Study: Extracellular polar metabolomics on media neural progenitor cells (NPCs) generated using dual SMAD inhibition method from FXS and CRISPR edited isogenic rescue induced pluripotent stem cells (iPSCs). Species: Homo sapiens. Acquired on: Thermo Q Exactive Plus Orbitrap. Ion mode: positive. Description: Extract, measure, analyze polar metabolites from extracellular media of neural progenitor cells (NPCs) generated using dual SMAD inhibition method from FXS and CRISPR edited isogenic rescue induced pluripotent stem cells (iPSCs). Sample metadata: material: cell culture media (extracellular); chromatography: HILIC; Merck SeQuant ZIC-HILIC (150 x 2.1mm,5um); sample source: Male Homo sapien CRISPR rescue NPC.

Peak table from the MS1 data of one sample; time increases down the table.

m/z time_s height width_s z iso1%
160.062 253 1.1e5 172 - -
128.082 253 1.1e5 90 - -
192.088 253 6.8e4 26 - -
207.076 253 6.6e4 37 - -
149.071 255 4.0e5 178 - -
267.173 255 1.5e5 24 - -
149.082 255 1.4e5 149 - -
265.111 255 1.0e5 89 - -
179.092 255 8.9e4 53 - -
119.084 255 8.2e4 80 - -
140.037 255 7.7e4 19 - -
135.055 255 6.8e4 37 - -
75.056 255 6.6e4 24 - -
176.107 255 6.5e4 14 - -
116.090 255 6.0e4 11 - -
165.077 255 5.6e4 19 - -
164.070 255 4.6e4 14 - -
107.061 256 2.0e5 163 - -
343.189 256 1.5e5 19 - -
326.210 256 1.4e5 20 - -
245.100 256 7.1e4 17 - -
168.076 256 6.9e4 32 - -
103.087 256 6.5e4 50 - -
312.165 256 5.4e4 14 - -
357.169 256 4.9e4 11 - -
118.082 258 1.5e5 32 - -
118.092 258 5.9e4 9 - -
154.072 258 5.5e4 11 - -
111.055 259 3.4e5 173 - -
138.066 259 1.9e5 178 - -
200.092 259 1.6e5 40 - -
134.027 259 1.3e5 11 - -
118.090 259 1.2e5 42 - -
182.048 259 8.8e4 88 - -
130.050 259 7.3e4 17 - -
150.091 259 6.5e4 9 - -
150.066 259 5.3e4 10 - -
402.126 261 3.8e5 32 1 20
251.069 261 2.0e5 20 - -
137.082 261 1.8e5 159 - -
72.045 261 7.8e4 131 - -
183.076 262 1.1e5 24 - -
200.103 264 5.3e4 10 - -
172.112 265 6.5e4 24 - -
215.139 265 5.7e4 26 - -
172.133 265 5.5e4 16 - -
184.097 266 3.6e5 23 - -
143.154 266 3.3e5 32 - -
118.091 266 1.3e5 85 - -
217.118 266 1.1e5 34 - -
250.987 266 7.1e4 43 - -
206.129 266 5.8e4 16 - -
189.123 268 2.2e5 92 - -
278.247 268 1.3e5 63 - -
416.373 268 1.2e5 30 - -
221.115 268 9.9e4 20 - -
221.092 268 6.3e4 23 - -
101.071 269 2.2e5 162 - -
227.085 269 1.6e5 23 - -
220.133 269 1.2e5 169 - -
258.073 269 1.2e5 16 - -
220.107 269 1.2e5 20 - -
696.436 269 5.5e4 10 - -
146.137 269 5.4e4 22 - -
90.055 271 2.8e5 24 - -
164.092 271 2.1e5 66 - -
222.122 271 1.6e5 24 - -
139.098 271 9.2e4 37 - -
127.039 271 7.5e4 33 - -
177.113 271 7.0e4 13 - -
140.082 272 2.8e5 146 - -
310.128 272 2.5e5 29 - -
160.097 272 1.6e5 50 - -
118.082 272 1.5e5 46 - -
267.077 272 1.3e5 24 - -
89.071 272 9.4e4 171 - -
264.081 272 8.6e4 16 - -
335.130 272 7.5e4 17 - -
122.077 272 7.1e4 53 - -
212.084 272 6.8e4 20 - -
435.165 272 5.0e4 9 - -
125.090 274 3.4e5 137 - -
303.123 274 1.2e5 43 - -
199.156 274 9.6e4 7 - -
142.086 274 9.3e4 92 - -
116.090 274 7.1e4 44 - -
154.050 274 5.0e4 14 - -
310.248 275 1.5e5 26 - -
179.081 275 1.3e5 123 - -
143.039 275 6.2e4 9 - -
146.117 276 2.9e5 21 - -
137.071 276 2.6e5 59 - -
134.117 276 6.1e4 19 - -
283.122 278 2.9e5 86 - -
213.159 278 1.0e5 14 - -
198.149 278 7.9e4 23 - -
365.105 278 5.0e4 13 - -
258.169 279 3.1e5 13 - -
231.084 279 6.0e4 26 - -
106.086 281 2.4e5 139 - -
275.075 281 1.3e5 20 - -
154.086 281 1.2e5 54 - -
167.081 282 3.4e5 112 - -
213.123 282 3.3e5 103 - -
142.050 282 3.1e5 130 - -
187.108 282 2.6e5 179 - -
141.066 282 2.5e5 132 - -
112.039 282 2.1e5 70 - -
116.107 282 1.9e5 85 - -
123.092 282 1.9e5 126 - -
156.113 282 1.7e5 79 - -
175.144 282 1.7e5 59 - -
197.092 282 1.4e5 150 - -
209.091 282 1.4e5 115 - -
152.082 282 1.4e5 97 - -
546.487 282 1.1e5 39 - -
87.056 282 1.0e5 182 - -
223.107 282 9.9e4 132 - -
119.118 282 9.0e4 37 - -
196.108 282 8.1e4 26 - -
117.066 282 6.7e4 13 - -
82.066 282 6.5e4 33 - -
214.064 284 1.1e5 14 - -
182.081 284 1.1e5 46 - -
263.081 284 8.9e4 52 - -
245.149 284 8.2e4 51 - -
166.072 285 3.7e5 16 - -
137.059 285 2.5e5 99 - -
237.090 285 2.4e5 20 - -
168.113 285 1.5e5 119 - -
280.121 285 1.4e5 17 - -
152.057 285 1.1e5 73 - -
316.189 285 1.1e5 23 - -
225.123 285 9.1e4 33 - -
130.097 285 7.9e4 37 - -
228.134 285 6.7e4 24 - -
153.102 286 2.6e5 146 - -
232.040 286 2.6e5 99 - -
133.097 286 2.2e5 97 - -
105.110 286 2.2e5 146 - -
345.086 286 2.0e5 16 - -
204.087 286 1.6e5 95 - -
159.076 286 1.3e5 96 - -
115.050 286 1.2e5 27 - -
180.088 286 1.2e5 149 - -
195.088 286 1.2e5 30 - -
161.071 286 9.9e4 19 - -
257.149 286 9.4e4 11 - -
218.138 286 8.3e4 19 - -
162.091 286 7.6e4 19 - -
445.164 286 7.1e4 30 - -
156.102 286 6.8e4 17 - -
172.116 288 3.5e5 103 - -
252.048 288 2.4e5 17 - -
188.068 288 2.0e5 10 - -
199.107 288 1.7e5 102 - -
126.091 288 1.3e5 44 - -
269.100 288 1.3e5 37 - -
77.039 288 1.3e5 7 - -
215.102 288 1.1e5 110 - -
240.142 288 1.0e5 90 - -
215.139 288 1.0e5 9 - -
313.175 288 1.0e5 23 - -
355.368 288 9.8e4 44 - -
206.103 288 9.2e4 34 - -
178.086 288 8.8e4 47 - -
268.186 288 8.6e4 17 - -
208.133 288 8.5e4 73 - -
400.243 288 8.2e4 82 - -
228.123 288 6.1e4 11 - -
121.078 289 3.4e5 13 - -
207.113 289 3.3e5 10 - -
244.063 289 3.3e5 16 - -
268.133 289 2.7e5 11 - -
192.102 289 2.0e5 24 - -
102.047 289 1.8e5 13 - -
129.066 289 1.7e5 168 - -
119.073 289 1.6e5 13 - -
397.110 289 1.3e5 20 - -
198.123 289 1.1e5 73 - -
175.119 289 1.0e5 50 - -
230.102 289 8.8e4 50 - -
391.093 289 7.6e4 13 - -
177.113 289 7.3e4 27 - -
167.083 291 3.5e5 10 - -
244.097 291 2.7e5 16 - -
170.129 291 1.8e5 76 - -
93.070 291 1.8e5 13 - -
212.106 291 1.7e5 14 - -
191.081 291 1.5e5 110 - -
518.213 291 1.5e5 9 - -
275.110 291 1.2e5 20 - -
162.077 291 1.1e5 87 - -
404.217 291 8.6e4 7 - -
405.199 291 8.4e4 20 - -
166.080 292 4.4e5 7 - -
274.107 292 3.7e5 13 - -
369.111 292 1.9e5 14 - -
121.065 292 1.8e5 13 - -
195.105 292 1.7e5 60 - -
